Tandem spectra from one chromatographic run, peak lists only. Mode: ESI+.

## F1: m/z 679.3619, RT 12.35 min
Tall, 30-100%: 661.5516, 662.6792
Medium, 5-30%: 407.3934, 411.0233, 439.3664, 545.5988, 589.5023, 619.4426, 621.5317, 635.3872

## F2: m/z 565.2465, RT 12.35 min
Tall, 30-100%: 509.2022
Medium, 5-30%: 271.2156, 335.1913, 453.1890
Short, 0-5%: 279.0761

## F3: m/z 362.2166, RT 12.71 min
Tall, 30-100%: 344.2454, 345.1473, 362.2140
Medium, 5-30%: 97.0988, 99.0161, 101.1181, 113.0864, 123.1499, 157.0468, 181.0894

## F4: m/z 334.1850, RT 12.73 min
Tall, 30-100%: 169.0974, 316.3669, 317.1785
Medium, 5-30%: 99.1202, 115.0448, 157.0636, 167.0805, 171.0808, 274.1996, 299.1787

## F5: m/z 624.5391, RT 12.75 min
Tall, 30-100%: 327.1969, 467.3803
Medium, 5-30%: 133.0552, 177.1175, 221.1318, 273.2067, 606.4927, 607.5368, 624.5398

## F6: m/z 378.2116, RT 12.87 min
Tall, 30-100%: 97.1284, 99.0734, 101.1353, 113.0481, 115.1509, 141.0950, 157.0827, 248.2545, 360.3608, 361.1809

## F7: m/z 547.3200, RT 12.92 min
Tall, 30-100%: 528.5338, 529.4457, 530.2788
Medium, 5-30%: 417.3245, 459.2784, 473.1758, 487.1703, 489.3296, 503.4479, 512.3665

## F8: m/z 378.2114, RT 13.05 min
Tall, 30-100%: 98.9257, 112.9354, 115.0877, 156.9728, 248.2276, 343.1046, 360.3021, 361.1713
Medium, 5-30%: 123.1275, 141.1239

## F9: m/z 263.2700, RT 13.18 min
Tall, 30-100%: 132.1408
Medium, 5-30%: 245.1856

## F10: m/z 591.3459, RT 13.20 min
Tall, 30-100%: 531.2528, 573.4885, 574.3985
Medium, 5-30%: 461.3759, 503.3401, 515.3699, 517.3976, 533.4274, 555.3627, 572.8009

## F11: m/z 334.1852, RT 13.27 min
Tall, 30-100%: 97.0984, 101.0592, 316.1679, 317.1447
Medium, 5-30%: 99.0581, 113.0884, 169.1620, 171.1591, 215.2087, 299.1672

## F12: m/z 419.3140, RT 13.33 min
Tall, 30-100%: 127.1053, 275.1372, 293.1438, 401.2920, 419.3109
Medium, 5-30%: 261.2065, 289.2635, 359.3015, 363.2569, 402.2329

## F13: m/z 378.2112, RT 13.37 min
Tall, 30-100%: 97.1158, 98.9805, 111.0602, 113.0816, 115.1006, 123.0722, 157.1313, 318.2699, 360.2956, 361.1880

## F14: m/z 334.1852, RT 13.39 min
Tall, 30-100%: 101.1189, 316.2361, 317.1795
Medium, 5-30%: 111.1452, 115.1113, 149.0728, 167.1733, 169.0228, 171.0890, 299.2539

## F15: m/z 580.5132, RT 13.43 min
Tall, 30-100%: 283.1795, 423.3449, 562.4811
Medium, 5-30%: 177.1063, 184.0586, 563.5045
Short, 0-5%: 273.2128

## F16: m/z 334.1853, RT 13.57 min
Tall, 30-100%: 316.3577, 317.2386
Medium, 5-30%: 97.1057, 99.1222, 109.1457, 113.0614, 149.1325, 169.1721, 171.2001, 299.1848

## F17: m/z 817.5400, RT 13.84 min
Tall, 30-100%: 282.9700, 535.4810, 557.4315, 687.5056, 757.5662, 799.5027
Medium, 5-30%: 497.2931, 573.4392, 773.4509, 800.6888

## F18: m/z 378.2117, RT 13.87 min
Tall, 30-100%: 99.1281, 101.0898, 113.0779, 115.1504, 157.0058, 318.2106, 360.2602, 361.2375
Medium, 5-30%: 123.1478, 248.1547

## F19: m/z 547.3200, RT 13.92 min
Tall, 30-100%: 529.4951, 530.3805
Medium, 5-30%: 341.1490, 417.2945, 459.2898, 485.4547, 487.3188, 489.0972, 512.4537, 528.6294

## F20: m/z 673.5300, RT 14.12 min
Tall, 30-100%: 184.0566
Medium, 5-30%: 655.5995, 656.5511
Short, 0-5%: 543.3286

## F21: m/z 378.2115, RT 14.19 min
Tall, 30-100%: 97.0809, 115.0581, 123.1245, 141.0947, 157.0821, 360.3635, 361.2373
Medium, 5-30%: 111.0811, 248.2668, 318.2422

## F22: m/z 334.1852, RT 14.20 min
Tall, 30-100%: 97.1362, 316.2383, 317.2145
Medium, 5-30%: 99.0872, 101.0860, 113.0927, 115.0791, 157.1122, 169.1377, 171.0407

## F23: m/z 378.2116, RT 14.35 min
Tall, 30-100%: 97.1110, 99.0096, 115.1033, 157.1217, 360.3251, 361.2189
Medium, 5-30%: 101.0104, 111.0504, 113.0200, 141.0999

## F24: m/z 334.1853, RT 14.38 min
Tall, 30-100%: 115.1332, 215.1509, 299.1017, 316.2647, 317.2795
Medium, 5-30%: 109.0850, 113.0950, 157.0584, 171.2049, 274.1611

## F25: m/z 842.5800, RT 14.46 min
Tall, 30-100%: 712.5711, 782.5905, 783.6540, 807.7156, 824.7283, 825.6143
Medium, 5-30%: 422.5052, 722.5308, 754.5733, 823.8998

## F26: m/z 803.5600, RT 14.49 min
Tall, 30-100%: 219.1740, 220.1774
Medium, 5-30%: 184.0729, 221.1804

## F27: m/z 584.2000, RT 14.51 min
Tall, 30-100%: 237.0790, 238.0796, 239.0758
Medium, 5-30%: 311.0977, 313.0951

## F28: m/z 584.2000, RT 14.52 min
Tall, 30-100%: 535.1245
Medium, 5-30%: 237.0810, 239.0855
Short, 0-5%: 238.0470, 567.4684

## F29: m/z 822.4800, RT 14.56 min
Tall, 30-100%: 604.3426, 766.5367
Medium, 5-30%: 386.2398, 548.3426, 692.5123, 762.7421, 763.6444, 804.4482, 805.6464

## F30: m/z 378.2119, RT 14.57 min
Tall, 30-100%: 98.9748, 111.1007, 113.0547, 115.1161, 141.1540, 157.1205, 248.1813, 360.2982, 361.2115
Medium, 5-30%: 123.1297

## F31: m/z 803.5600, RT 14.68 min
Tall, 30-100%: 219.1052, 220.1573, 785.8383, 786.6758
Medium, 5-30%: 184.0629, 221.2027, 413.3194, 673.4470, 730.4966, 785.0418

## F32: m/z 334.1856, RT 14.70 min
Tall, 30-100%: 316.2095, 317.1509, 334.1884
Medium, 5-30%: 97.0654, 99.1240, 101.1248, 157.0973, 167.1349, 171.0686, 215.1609

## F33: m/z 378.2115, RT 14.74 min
Tall, 30-100%: 97.0743, 99.0776, 115.1520, 157.0879, 360.2832, 361.1837
Medium, 5-30%: 111.0953, 113.0639, 123.0615, 248.2477

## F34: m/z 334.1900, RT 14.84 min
Tall, 30-100%: 316.1882, 317.1748
Medium, 5-30%: 97.1339, 101.0603, 115.0672, 167.1206, 169.1628, 171.2216, 215.1813, 299.2099

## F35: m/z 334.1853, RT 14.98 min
Tall, 30-100%: 316.2128, 317.1083
Medium, 5-30%: 101.0603, 113.1024, 115.0933, 169.0628, 170.9402, 215.1983, 274.2725, 299.2213

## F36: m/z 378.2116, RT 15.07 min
Tall, 30-100%: 99.0214, 115.1189, 123.1279, 157.1927, 248.2065, 360.3092, 361.3055
Medium, 5-30%: 97.1291, 111.0642, 113.1254

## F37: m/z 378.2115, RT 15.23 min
Tall, 30-100%: 99.0505, 101.0651, 115.1159, 157.0931, 248.2263, 360.3134, 361.2139
Medium, 5-30%: 111.0262, 141.1101, 320.1007

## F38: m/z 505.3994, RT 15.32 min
Tall, 30-100%: 487.3270, 505.3926
Medium, 5-30%: 445.2702, 447.2592, 488.2613, 496.7789
Short, 0-5%: 333.2378, 417.3798, 431.3242, 469.4021

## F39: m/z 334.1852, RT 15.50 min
Tall, 30-100%: 101.0906, 171.1462, 316.2597, 317.1672
Medium, 5-30%: 97.0522, 115.0812, 149.0570, 156.9776, 169.1530, 215.1079

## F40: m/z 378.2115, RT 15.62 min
Tall, 30-100%: 99.0367, 115.0456, 247.9808, 360.1132, 361.2341, 369.3906
Medium, 5-30%: 97.1220, 113.0653, 141.0812, 157.1069

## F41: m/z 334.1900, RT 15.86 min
Tall, 30-100%: 316.2035, 317.2206
Medium, 5-30%: 99.1130, 111.1138, 113.0543, 157.1195, 167.1014, 171.0349, 215.1830, 299.0593

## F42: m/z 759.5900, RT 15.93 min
Tall, 30-100%: 184.0732
Medium, 5-30%: 185.0770, 281.0480, 299.0619, 416.0368, 524.3179, 700.4598
Short, 0-5%: 123.0409, 356.0732, 510.3216

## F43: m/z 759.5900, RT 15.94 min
Tall, 30-100%: 759.6008
Medium, 5-30%: 281.1964, 503.2303, 504.2474, 629.4453, 699.4980, 700.4952, 701.5488, 741.6269, 742.6754

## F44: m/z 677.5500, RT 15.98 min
Tall, 30-100%: 184.0732
Medium, 5-30%: 185.0768, 186.0776

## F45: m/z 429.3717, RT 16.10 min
Tall, 30-100%: 165.0898, 429.3769
Medium, 5-30%: 163.1234, 175.0855, 205.0959, 219.1399, 401.3641, 411.3518
Short, 0-5%: 191.1057, 201.0873

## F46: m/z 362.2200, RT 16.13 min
Tall, 30-100%: 344.2672, 345.2286
Medium, 5-30%: 99.0740, 101.0794, 113.1049, 123.1124, 157.1383, 243.1847, 302.3582, 327.2589

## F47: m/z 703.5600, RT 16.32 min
Tall, 30-100%: 184.0410
Medium, 5-30%: 185.0321, 684.6358, 685.6534
Short, 0-5%: 186.0596

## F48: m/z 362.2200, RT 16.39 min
Tall, 30-100%: 344.4154, 345.1965
Medium, 5-30%: 97.0064, 99.0693, 101.0657, 113.0674, 157.0920, 242.9662, 302.1395, 327.3047

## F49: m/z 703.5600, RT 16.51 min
Tall, 30-100%: 184.0587
Medium, 5-30%: 185.0572, 186.0440, 684.6385, 685.6524

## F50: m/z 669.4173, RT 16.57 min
Tall, 30-100%: 539.2123, 611.3728, 651.4401
Medium, 5-30%: 253.2231, 283.2619, 311.2274, 453.3531, 593.4472, 609.4210, 660.7160

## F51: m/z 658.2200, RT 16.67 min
Tall, 30-100%: 237.0791, 238.0797, 239.0758
Medium, 5-30%: 163.0605, 311.0980

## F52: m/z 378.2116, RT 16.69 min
Tall, 30-100%: 99.1289, 113.1480, 115.0769, 157.1347, 360.3244, 361.2869
Medium, 5-30%: 101.0977, 123.1590, 248.2491, 318.3585

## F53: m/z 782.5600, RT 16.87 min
Tall, 30-100%: 184.0005
Medium, 5-30%: 185.0297

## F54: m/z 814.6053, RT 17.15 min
Tall, 30-100%: 146.9818, 184.0731, 631.4689
Medium, 5-30%: 609.4853, 755.4628

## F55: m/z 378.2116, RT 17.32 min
Tall, 30-100%: 99.0251, 113.1238, 115.0300, 123.1551, 141.1497, 156.9956, 248.0666, 343.2453, 360.2416, 361.0870

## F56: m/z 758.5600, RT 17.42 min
Tall, 30-100%: 184.0773
Medium, 5-30%: 185.0569, 186.0379

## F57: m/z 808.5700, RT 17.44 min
Tall, 30-100%: 184.0574
Medium, 5-30%: 185.0628

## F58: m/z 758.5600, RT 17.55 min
Tall, 30-100%: 184.0029
Medium, 5-30%: 185.0417
Short, 0-5%: 186.0412

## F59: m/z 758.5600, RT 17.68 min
Tall, 30-100%: 184.0510
Medium, 5-30%: 185.0404, 186.0663

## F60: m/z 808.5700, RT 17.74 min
Tall, 30-100%: 184.0195, 748.5222
Medium, 5-30%: 184.9947, 747.5781, 749.5334
Short, 0-5%: 624.4828, 808.5770

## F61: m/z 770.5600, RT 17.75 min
Tall, 30-100%: 184.0018
Medium, 5-30%: 185.0228, 186.0395, 646.5263
Short, 0-5%: 645.5171

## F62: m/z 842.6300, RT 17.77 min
Tall, 30-100%: 600.4187, 629.7173, 756.6960, 783.7153, 804.6565, 805.7097, 824.9285
Medium, 5-30%: 782.7312, 784.6665, 825.7518

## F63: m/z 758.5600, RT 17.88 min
Tall, 30-100%: 184.0608
Medium, 5-30%: 185.0573
Short, 0-5%: 186.0355

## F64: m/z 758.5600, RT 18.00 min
Tall, 30-100%: 184.0660
Medium, 5-30%: 185.0454, 186.0548

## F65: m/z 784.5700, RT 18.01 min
Tall, 30-100%: 184.0729
Medium, 5-30%: 185.0223, 724.5115, 725.4955

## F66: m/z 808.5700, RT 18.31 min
Tall, 30-100%: 184.1030
Medium, 5-30%: 185.0594

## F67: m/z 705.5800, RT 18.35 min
Tall, 30-100%: 184.0730
Medium, 5-30%: 185.0767, 186.0774

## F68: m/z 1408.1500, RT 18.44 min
Tall, 30-100%: 703.6601, 704.6478, 886.7668, 887.6984
Medium, 5-30%: 705.6214, 718.6486, 886.1605, 888.6924

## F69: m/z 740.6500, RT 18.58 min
Tall, 30-100%: 184.0495
Medium, 5-30%: 185.0623, 186.0620, 599.5876, 722.6716

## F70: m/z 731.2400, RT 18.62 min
Tall, 30-100%: 184.0895
Medium, 5-30%: 185.0900, 682.2862, 712.6870

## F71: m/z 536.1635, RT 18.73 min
Tall, 30-100%: 149.0447, 281.0506, 299.0613, 415.0360
Medium, 5-30%: 147.0655, 221.0842, 326.9652, 341.0175, 344.9760, 359.0280

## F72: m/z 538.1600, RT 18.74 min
Tall, 30-100%: 149.0448, 281.0507, 282.0510, 283.0479, 299.0613, 301.0583, 417.0342
Medium, 5-30%: 147.0655, 300.0619, 343.0148

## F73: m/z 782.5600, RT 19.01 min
Tall, 30-100%: 184.0905, 722.5487, 723.5775
Medium, 5-30%: 598.6547, 599.5963
Short, 0-5%: 724.7170

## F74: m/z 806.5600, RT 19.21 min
Tall, 30-100%: 146.9818, 623.5010, 747.4932, 806.5673
Medium, 5-30%: 184.0733, 601.5188

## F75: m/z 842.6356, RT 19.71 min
Tall, 30-100%: 783.6024, 784.6829
Medium, 5-30%: 184.1544, 782.6653

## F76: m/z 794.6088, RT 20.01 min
Tall, 30-100%: 184.0939, 735.6272
Medium, 5-30%: 611.5889, 734.8746

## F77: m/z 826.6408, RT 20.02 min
Tall, 30-100%: 767.6428, 768.7271
Medium, 5-30%: 184.1331, 643.5568, 766.6265, 778.2594, 794.8798, 797.1836, 808.5132, 809.5823

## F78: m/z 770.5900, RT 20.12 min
Tall, 30-100%: 184.0716
Medium, 5-30%: 185.0451
Short, 0-5%: 186.1417

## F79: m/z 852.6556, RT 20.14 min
Tall, 30-100%: 792.6757, 793.5870, 794.6957, 852.6536
Medium, 5-30%: 490.4736, 734.9186, 735.7059, 816.7977, 833.8611, 834.7734

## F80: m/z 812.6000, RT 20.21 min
Tall, 30-100%: 184.0806
Medium, 5-30%: 185.0531

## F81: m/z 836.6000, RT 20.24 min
Tall, 30-100%: 184.0621
Medium, 5-30%: 185.0662
Short, 0-5%: 186.0589

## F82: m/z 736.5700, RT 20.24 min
Tall, 30-100%: 184.0731
Medium, 5-30%: 185.0767, 186.0773

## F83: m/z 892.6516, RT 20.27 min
Tall, 30-100%: 761.6709, 834.7186
Medium, 5-30%: 760.6939, 833.6733

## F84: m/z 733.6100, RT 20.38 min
Tall, 30-100%: 184.0730
Medium, 5-30%: 185.0767, 186.0774

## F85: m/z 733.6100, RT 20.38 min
Tall, 30-100%: 184.0451, 185.0640
Medium, 5-30%: 186.0461, 715.5899
Short, 0-5%: 733.6140

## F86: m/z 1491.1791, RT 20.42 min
Tall, 30-100%: 731.6594, 760.6617, 943.6936
Medium, 5-30%: 774.6873

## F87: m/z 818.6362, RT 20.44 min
Tall, 30-100%: 760.6754
Medium, 5-30%: 184.0737, 759.6308

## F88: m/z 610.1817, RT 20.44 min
Tall, 30-100%: 221.0842, 355.0695
Medium, 5-30%: 149.0447, 239.0946, 266.9988, 281.0507, 285.0091, 299.0613, 400.9843, 415.0362

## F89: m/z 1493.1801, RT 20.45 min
Tall, 30-100%: 732.7146, 760.6889, 761.7137, 762.7943, 943.7410, 944.8105, 945.7903
Medium, 5-30%: 731.7411, 733.7136, 775.7216

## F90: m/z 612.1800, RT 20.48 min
Tall, 30-100%: 221.0840, 355.0696, 356.0703, 357.0674
Medium, 5-30%: 149.0447, 223.0804, 281.0507, 285.0091, 287.0062, 402.9821

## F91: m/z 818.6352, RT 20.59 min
Tall, 30-100%: 184.0645, 760.6923
Medium, 5-30%: 504.3463, 676.7478, 677.6404, 759.7176
Short, 0-5%: 506.5499, 552.5029

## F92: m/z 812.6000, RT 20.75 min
Tall, 30-100%: 184.0134
Medium, 5-30%: 185.0396

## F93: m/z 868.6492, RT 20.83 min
Tall, 30-100%: 810.8276
Medium, 5-30%: 502.3593, 808.6890, 809.8087

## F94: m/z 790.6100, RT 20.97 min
Tall, 30-100%: 184.0730, 185.0767, 186.0774
Medium, 5-30%: 187.0807

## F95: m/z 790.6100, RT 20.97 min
Tall, 30-100%: 184.0559, 185.0681, 186.0614
Medium, 5-30%: 187.0405

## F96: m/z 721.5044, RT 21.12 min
Tall, 30-100%: 184.0729
Medium, 5-30%: 185.0765, 280.2997, 281.3049, 377.1339
Short, 0-5%: 243.9195, 360.0185, 512.7492, 579.9432, 598.9201

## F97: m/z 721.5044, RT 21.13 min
Tall, 30-100%: 184.1090
Medium, 5-30%: 185.1897, 283.2752, 435.2487, 442.9418, 575.7064, 597.5210, 692.4418, 703.9032, 704.6458

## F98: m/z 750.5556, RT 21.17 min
Tall, 30-100%: 184.0730
Medium, 5-30%: 146.9816, 185.0767, 186.0774
Short, 0-5%: 626.5197

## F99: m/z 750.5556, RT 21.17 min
Tall, 30-100%: 184.0822, 625.5871, 626.6079
Medium, 5-30%: 185.0764, 364.2983, 390.3065, 392.4061, 663.5500, 707.5955, 732.7677

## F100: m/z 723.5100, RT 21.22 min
Tall, 30-100%: 599.5646, 625.5104, 663.5208, 664.4630, 705.5889
Medium, 5-30%: 184.0085, 186.0116, 598.6692, 706.5890, 714.6871

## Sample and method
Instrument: LTQ Velos ETD
This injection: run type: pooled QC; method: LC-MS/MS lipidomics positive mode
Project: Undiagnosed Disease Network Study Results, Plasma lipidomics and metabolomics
